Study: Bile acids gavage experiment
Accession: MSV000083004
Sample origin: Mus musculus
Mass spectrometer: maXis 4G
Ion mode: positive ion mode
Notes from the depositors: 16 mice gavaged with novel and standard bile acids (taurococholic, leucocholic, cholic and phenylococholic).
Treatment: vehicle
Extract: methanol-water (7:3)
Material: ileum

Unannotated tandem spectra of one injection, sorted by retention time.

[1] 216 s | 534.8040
strong (>30%): 393.7125 393.2107
medium (5-30%): 516.3124 449.7513 417.2432 394.2144 369.1751 341.1813 284.1956 270.1077 175.1197 171.1122 155.0821 86.0977
weak (<5%): 534.8046 517.3147 482.2609 454.2628 450.2561 370.1797 304.1597 285.1988 277.1186 276.1335 272.1235 271.1097 268.1637 263.1361 243.1337 239.1724 215.1343 201.1234 143.1186 129.1013 127.0872 120.0799

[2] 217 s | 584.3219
strong (>30%): 479.7617 479.2562 357.2142 243.1342 211.1418 183.1483 136.0757
medium (5-30%): 584.3285 470.2575 357.1714 308.1993 244.1243 244.0922 242.1494 230.1147 229.1524 226.1579 226.1181 215.1361 213.1196 212.1052 201.1239 197.1287 195.1109 186.1229 185.0890 184.1506 173.1241 159.0902 159.0782 155.0802 129.1033 120.0823 116.0708 86.0993 84.0844

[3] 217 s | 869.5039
strong (>30%): 869.5078 629.3339 628.3322 598.3563 581.3443 580.3480 570.3541 485.2700 398.1668 371.2276 272.1652
medium (5-30%): 740.3662 739.3515 722.3346 640.2997 599.3613 571.3545 570.2827 552.3424 497.2318 486.2703 481.2687 468.2698 467.2573 443.1832 399.1685 368.1918 343.2086 330.1606 329.1871 287.1357 259.0915 231.0962 225.1295 215.1353 197.1295

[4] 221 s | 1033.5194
strong (>30%): 1033.5266 599.3397 506.2263 435.1888
medium (5-30%): 619.3115 600.3434 581.3284 571.3442 529.3043 528.3030 507.2246 500.3058 487.2630 486.2514 468.2427 437.1930 436.1910 415.2159 397.2093 314.1755
weak (<5%): 884.4887 866.4518 754.3691 696.4029 690.3593 601.3412 584.2755 583.3381 582.3312 576.2997 572.3559 554.3080 508.2347 399.2560 344.1749 251.1053

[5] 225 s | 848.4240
strong (>30%): 543.2868 542.2841 443.2120
medium (5-30%): 846.4310 845.4597 845.3958 844.4398 843.3984 809.0111 808.0038 702.3491 660.3027 659.3216 584.2239 571.3008 544.2939 514.2764 487.2421 477.2722 455.2556 444.2142 431.1890 430.1981 429.1935 399.2307 391.1665 359.1490 344.1413 328.1859 277.1098 263.1382 229.1515 229.1150 218.1491 215.1393 136.0751

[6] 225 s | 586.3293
strong (>30%): 343.1420 314.1714 263.1396 229.1512 215.1373 215.1015 212.1010 199.1429 187.1057
medium (5-30%): 583.3804 457.2276 456.2310 413.2369 385.2131 358.1591 342.1974 245.1214 243.1353 230.1533 229.1189 228.1300 227.1736 216.1007 205.0971 201.1229 188.1082 187.1445 187.0717 185.1312 183.1101 173.1261 171.1487 159.0911 136.0754 120.0798 86.0975

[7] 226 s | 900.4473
strong (>30%): 229.1534
medium (5-30%): 898.5221 898.3950 897.4958 897.4035 617.2223 543.3114 534.2402 397.2897 302.1677 231.1617 230.1589 217.1171 187.1053 175.1128
weak (<5%): 896.5405 896.4672 874.4777 786.3713 719.3372 660.3889 613.2814 585.7756 566.2966 544.3071 536.2632 489.2310 488.1703 447.2229 433.2145 373.2072 344.1904 280.1227 257.1516 203.1009 116.0691

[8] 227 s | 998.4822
strong (>30%): 998.4771 817.4066 799.3893 719.3429 718.3418 701.3342 700.3279 619.2710 601.2597 518.2241 373.2090 355.1915
medium (5-30%): 818.4066 801.3979 800.3989 690.3394 682.3242 668.3594 642.3693 626.2806 620.2739 618.2990 617.2957 587.2933 569.2963 516.2395 512.2887 504.2680 500.2067 486.2287 472.2707 445.2123 419.1563 302.1711 229.1501 208.0578

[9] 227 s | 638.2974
strong (>30%): 185.1636 129.1033 120.0820 86.0989
medium (5-30%): 636.3280 635.3538 474.2296 436.2076 341.2201 339.2405 328.2135 272.1577 263.1401 261.1207 246.1440 244.1646 244.1273 244.0876 243.1336 229.1535 217.1253 215.1335 215.0982 213.1582 187.1088 186.1666 186.1273 175.1177 171.1159 159.0808 156.0748 147.1140 147.0741 143.1169 136.0764 102.0539

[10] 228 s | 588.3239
strong (>30%): 344.1781 324.1404 263.1341 229.1547 215.1393 201.1223 197.1291 187.1439 129.1017
medium (5-30%): 515.2881 457.2378 360.2048 360.1638 358.1631 330.1613 326.1734 300.1764 272.1704 261.0917 260.1979 247.1348 243.1360 229.1119 228.1290 227.1759 215.1062 214.1528 200.1393 185.1619 173.1266 169.1360 136.0775 120.0812 110.0724 102.0561 86.0986

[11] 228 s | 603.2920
strong (>30%): 373.1882 345.1392 327.1291 302.1516 245.1344 244.0905 242.1465 229.1536 217.1362 187.0700 159.0772
medium (5-30%): 501.3178 441.2287 440.2159 412.2177 401.1996 346.1365 328.1596 328.1363 317.1470 300.1497 288.1186 270.1067 263.1373 230.1552 230.1158 229.1194 228.1322 218.1353 215.1388 214.1175 213.1566 200.1387 187.1101 175.1191 172.1170

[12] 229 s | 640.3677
strong (>30%): 474.2315 403.1939 375.2035 339.2364 331.0783 328.1851 327.2015 272.1545 237.1197 229.1521 215.1385 213.1575 185.1626 129.1015 120.0797
medium (5-30%): 635.2817 543.2751 527.2312 493.1328 452.3206 415.2162 371.2270 361.1542 331.1260 290.1096 263.1369 260.1046 243.1302 229.1119 211.1450 189.0677 187.1401 187.0703 183.1493 136.0717 86.0971

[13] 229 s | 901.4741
strong (>30%): 901.4785 397.2427
medium (5-30%): 899.4928 899.4326 899.3598 898.4957 898.3804 883.4171 717.3589 716.3904 715.3813 687.3691 589.3061 584.2477 570.3050 561.2928 556.2593 552.2639 514.2974 513.2929 505.2298 498.3286 492.2728 490.2749 487.3065 472.2525 471.2613 398.2365 318.1687 303.1718 287.1324 247.1131 244.1235 230.1535 229.1520 217.1167

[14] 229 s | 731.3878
strong (>30%): 229.1541
medium (5-30%): 731.3957 729.4164 729.3699 471.2413 358.1577 244.0857 243.1344 230.1522 215.1387 211.1461 203.0992 187.1075 183.1480
weak (<5%): 728.3967 728.3525 661.3497 617.3327 569.3121 513.2990 505.2407 437.1617 415.1798 369.1954 362.1913 348.1235 345.1508 342.1996 324.1711 300.1889 258.1398 212.1046 207.0677 175.1068 171.1095 130.0499

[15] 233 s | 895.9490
strong (>30%): 895.9537 494.2290 493.2299 475.2253 381.1446 380.1479
medium (5-30%): 894.4050 893.9528 893.4666 892.4257 890.3749 842.3548 808.3514 802.4407 771.3987 707.4037 690.3500 689.3506 650.3455 649.8354 588.3121 519.2700 512.3040 476.2264 465.2329 434.1936 382.1445 304.1644 251.0998 243.1392 228.1347 223.1026 217.1119 201.1210 187.1049 175.1202

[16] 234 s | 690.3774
strong (>30%): 690.3788 688.3903 343.1581 244.1659 215.1418
medium (5-30%): 657.3912 655.3741 557.2863 543.2924 542.2928 539.2833 485.2723 463.2186 453.2393 445.2095 444.2076 429.2331 426.1963 385.2469 342.2154 316.1671 315.1579 314.2045 277.1238 245.1733 235.1067 230.0756 227.0998 218.1128 217.1189 212.1024 201.1250 201.0868 187.1093 159.1140 120.0797

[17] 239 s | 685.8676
strong (>30%): 685.8699 343.1972 311.2162 310.2109 215.1383 197.1273 187.1424 86.0979
medium (5-30%): 652.3403 641.3425 606.3091 581.3005 563.2888 538.2650 491.2910 463.2907 444.2464 392.1846 378.2068 344.2072 328.2254 279.1352 277.1514 265.1948 254.1463 249.1619 246.1545 229.1557 227.1782 216.1405 201.1177 199.1765 189.1216 187.1091 136.0773 120.0816

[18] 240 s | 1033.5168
strong (>30%): 1033.5277 902.4247 628.3278
medium (5-30%): 1031.5217 1031.4229 903.3931 804.3473 803.3469 743.4180 742.4338 741.4638 741.4077 649.1658 629.3380 628.2365 614.2974 610.3295 504.2059 503.2578 497.4085 497.2442 494.2460 462.2777 430.2243 406.1944 398.1755 359.2374 287.1289 274.1107 251.1046 229.1564 204.0864 185.1617 159.0754 145.0554 101.0749

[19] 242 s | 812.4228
strong (>30%): 812.4286 586.3279 585.3237 486.2490 229.1498
medium (5-30%): 810.3928 809.3956 656.3558 567.3019 554.3165 528.3294 514.3046 477.2454 468.2435 462.2658 457.1852 455.2531 443.2165 425.2759 374.2353 357.1514 343.1995 328.2167 300.1526 288.1484 240.1233 236.1120 230.1555 226.1074 215.1412 207.0653 201.1147 185.1626 161.0945 147.1116 120.0759

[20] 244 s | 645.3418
strong (>30%): 537.3132 86.0988
medium (5-30%): 643.3438 631.3364 557.2845 556.2325 539.3246 538.3165 459.2343 440.2523 367.1321 357.2121 341.2252 333.1603 319.1384 279.1371 272.1613 269.1574 259.0916 258.1006 235.1027 229.1541 226.1191 217.0793 215.1369 213.1583 213.1235 201.1182 197.1267 187.1038 155.0828 143.1145 136.0797 120.0832 117.0709 110.0722

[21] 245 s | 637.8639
strong (>30%): 326.2416 227.1740 199.1799
medium (5-30%): 637.8656 588.3725 489.3062 475.2914 425.3094 397.3165 376.2274 344.6815 327.2433 263.1382 244.1639 228.1765 213.1585 200.1824 199.1431 136.0770 86.0980
weak (<5%): 590.2982 560.3782 426.3119 425.7132 404.2311 398.3201 390.2338 362.2043 344.1815 312.2286 244.1292 215.1368 185.1605 175.1170 171.1470 120.0823

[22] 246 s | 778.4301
strong (>30%): 778.4338 648.3472 647.3420 485.2760 484.2810 355.2323 242.1486
medium (5-30%): 619.3503 602.3058 537.2808 466.2655 456.2819 448.2278 424.2045 413.2094 406.1878 405.2102 385.2151 383.2223 371.1920 358.1680 352.1003 342.1985 327.2478 311.1623 262.1162 247.1283 229.1569 227.0919 218.1137 215.1405 199.1779 173.1255 147.0739 136.0763 132.1088

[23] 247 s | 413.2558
strong (>30%): 284.1218 237.1574 227.1747 199.1817 177.0538
medium (5-30%): 397.2064 369.1944 340.2578 286.1276 285.1273 268.1664 267.1689 258.1418 256.1316 254.1510 250.1389 220.1319 217.1358 215.1330 211.1446 203.1382 200.1865 187.0782 183.1214 178.0550 171.1156 156.0903 155.0793 147.0433 143.1100 136.0769 120.0784 116.0704 110.0775 86.0979 84.0483

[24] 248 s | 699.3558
strong (>30%): 667.3560 666.3564 454.1917 416.2601 303.1736 243.1331 225.1198 215.1378
medium (5-30%): 699.3519 697.4247 668.3491 620.2709 619.2780 602.2556 601.2574 579.3291 573.2628 472.2038 455.1985 426.1951 408.1840 377.1432 357.1739 339.1643 244.1275 230.0802 229.1509 227.1735 216.1402 197.1295 185.1632 177.0537 175.1188 173.1294 120.0813 86.0975

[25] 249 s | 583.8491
strong (>30%): 199.1421 171.1486
medium (5-30%): 498.3362 471.2277 429.2471 428.2413 385.2571 358.1384 326.2044 312.2238 277.1611 267.2144 245.1806 233.1604 229.1552 229.1027 227.1760 215.1411 211.1448 201.1069 200.1477 185.1677 183.1478 175.1164 173.1281 172.1459 159.0887 143.1201 136.0773 129.1024 120.0789 110.0728 86.0986
weak (<5%): 485.2860 242.1516 230.1142

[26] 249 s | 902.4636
strong (>30%): 357.2113
medium (5-30%): 902.4534 900.4144 899.9177 899.4778 899.3901 546.2923 498.2839 470.3000 399.2207 358.2168 294.1433 276.1538 235.1058 208.0553 207.0630 203.1388 200.1336 187.1092 175.1137 85.0684
weak (<5%): 898.4674 857.4167 766.2632 633.1703 554.2697 478.2541 443.2198 283.0783 279.1023 229.1520 226.1122 204.0735 199.1443 173.1325 172.1138

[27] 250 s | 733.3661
strong (>30%): 215.1382
medium (5-30%): 731.3906 686.3761 616.2648 561.2471 548.2686 487.2289 486.2119 471.2356 442.2625 441.2415 415.2462 372.1780 341.2145 279.1327 260.1478 260.1078 244.1562 229.1540 229.1163 228.1694 217.0835 216.1366 207.0630 201.1211 197.1290 189.0903 187.1047 185.1624 183.1461 177.0473 171.1068 136.0732 129.1086 110.0732 86.0980

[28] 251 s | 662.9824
strong (>30%): 230.1125 119.0837
medium (5-30%): 661.3942 622.0301 517.2728 516.7744 433.2334 431.2338 427.2930 416.1916 375.2314 370.1366 314.1363 303.1593 300.1527 296.1921 288.1538 276.1688 272.1551 260.1645 248.1567 231.1147 229.1520 215.1388 213.0907 202.1132 195.0792 187.1374 187.0729 186.0887 173.1284 171.1158 160.0911 120.0808 110.0728 101.0744

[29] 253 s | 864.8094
strong (>30%): 471.2559 260.1606 147.0773
medium (5-30%): 864.8077 862.4251 584.3408 561.3069 480.2629 472.2557 454.2251 374.2086 325.1827 229.1549 229.1213 212.1019 201.1241 175.1167 130.0489
weak (<5%): 862.5074 605.3372 599.3211 555.2794 473.2487 472.1436 471.1619 470.2381 449.2200 448.2265 268.0836 261.1589 244.1661 244.1373 215.1390 204.0946 192.0638 177.0533

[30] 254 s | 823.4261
strong (>30%): 658.3478 611.3270 610.3233 511.2859 494.2785 493.2767 412.2166 394.2061 280.1638 214.1175 199.1056
medium (5-30%): 559.2879 512.2896 483.2896 480.2795 476.2524 462.2568 454.2278 445.2522 428.2581 427.2308 413.2223 395.1921 352.1619 313.1542 311.1701 298.1788 247.1453 229.1513 229.1167 203.0990 187.1424 187.1087 181.0964 129.1038 120.0823

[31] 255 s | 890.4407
strong (>30%): 643.2557 572.2177 501.1805
medium (5-30%): 779.3676 756.3480 645.2719 644.2505 573.2203 502.1796 481.2752 480.2837 473.1918 463.2698 462.2531 389.1083 388.0970 374.2393 373.2477 352.0780 337.2508 300.1761 300.1228 273.0822 244.0895 243.1352 229.1499 229.1056 228.1284 215.1406 212.1003 201.0846 187.1034 173.1273 156.0774 136.0794 86.0957

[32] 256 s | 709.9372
strong (>30%): 327.2024 214.1188
medium (5-30%): 547.3403 546.8444 481.2782 480.2724 357.2463 328.2055 325.1906 299.2072 265.1531 244.1618 229.1540 215.1228 186.1245
weak (<5%): 709.9432 640.4329 603.8757 603.4097 538.2899 466.2896 353.2236 282.1776 263.1421 245.1710 214.0803 212.1068 187.1419 185.1624 167.0833 145.1048 143.1170 120.0827 115.0894 102.0557 86.0986

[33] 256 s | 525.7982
strong (>30%): 480.2774 462.2650 337.2506 263.1395
medium (5-30%): 524.2930 520.2789 516.3055 499.2906 499.2632 498.2831 482.2742 481.2742 476.2355 465.2677 463.2635 458.1691 450.2697 373.2902 355.2614 338.2536 301.1307 274.1051 270.1091 264.1412 261.1642 248.0915 245.0557 227.1441 215.1337 185.1343 173.1297 159.0908 148.0010 129.1040 126.0239 120.0790

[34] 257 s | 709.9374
strong (>30%): 327.2013 214.1168
medium (5-30%): 709.9354 546.8508 481.2769 480.2798 462.2693 357.2465 328.2057 325.1888 299.2069 244.1656 227.1702 215.1195 212.0999 186.1216 86.0992
weak (<5%): 651.3716 603.3917 547.8377 547.3419 541.2844 538.2708 498.2861 463.2691 433.2687 424.2443 329.2070 300.2072 282.1740 219.0953 211.1431 203.1008 185.1663 169.0951 147.1077

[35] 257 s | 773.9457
strong (>30%): 480.2766 462.2655
medium (5-30%): 517.3024 516.2961 499.2892 498.2882 482.2798 481.2775 463.2701 337.2550
weak (<5%): 500.2962 483.2741 464.2687 355.2637 319.2420 126.0211

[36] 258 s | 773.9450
strong (>30%): 481.2795 480.2762
medium (5-30%): 517.3000 516.2971 498.2853 482.2781 463.2724 462.2656
weak (<5%): 499.2894 483.2765 480.2146 464.2649 390.2137 355.2565 337.2513 302.1447

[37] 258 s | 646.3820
strong (>30%): 215.1377
medium (5-30%): 340.2568 286.1735 227.1738 216.1437 199.1825
weak (<5%): 644.0078 608.3688 568.2723 555.2427 554.2365 550.2750 550.2404 482.2674 480.2749 479.2353 471.2258 462.2811 399.2343 385.2543 385.2034 382.2087 364.1504 303.1009 287.1744 268.1653 229.1517 228.1872 228.1371 215.0938 211.1430 201.1205 187.1091 169.0999 132.1038 126.0366

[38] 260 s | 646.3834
strong (>30%): 215.1372
medium (5-30%): 554.2574 462.2623 382.1979 340.2576 286.1724 273.1171 227.1743 216.1430 201.1187 86.0970
weak (<5%): 643.2893 611.2610 607.4227 572.2595 555.2328 551.1955 497.2381 483.2524 480.2626 471.2148 438.1520 416.1674 268.1640 263.1368 235.1045 229.1543 228.1726 219.0770 213.0342 199.1808 187.1122 177.0962 169.0927 112.0407 87.1003

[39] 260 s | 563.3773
strong (>30%): 563.3786
medium (5-30%): 561.2516 244.1243 243.1362 213.1334 211.1487 175.1168
weak (<5%): 560.2487 519.2485 518.3981 480.2896 468.1591 456.3040 371.2692 362.1574 353.2463 337.2503 297.1938 290.1365 273.1695 270.1252 269.1606 248.1469 220.1183 203.0981 199.1814 198.0879 177.1234 173.0922 156.0639 145.0376 143.0733 133.0654 130.0695 126.0155 110.0712

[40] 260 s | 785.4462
strong (>30%): 538.2792 481.2781 480.2753 462.2644
medium (5-30%): 571.3318 539.2893 520.2603 516.2950 502.2582 499.2922 498.2903 482.2743 464.2652 463.2680 458.2406 356.2624 355.2571 346.1585 345.1560 337.2483 215.1377 214.1159 148.0023 126.0222 86.0977
weak (<5%): 540.2762 521.2676 503.2629 483.2737 459.2443 338.2579 328.2248 319.2405 317.1592 227.1005 203.1021
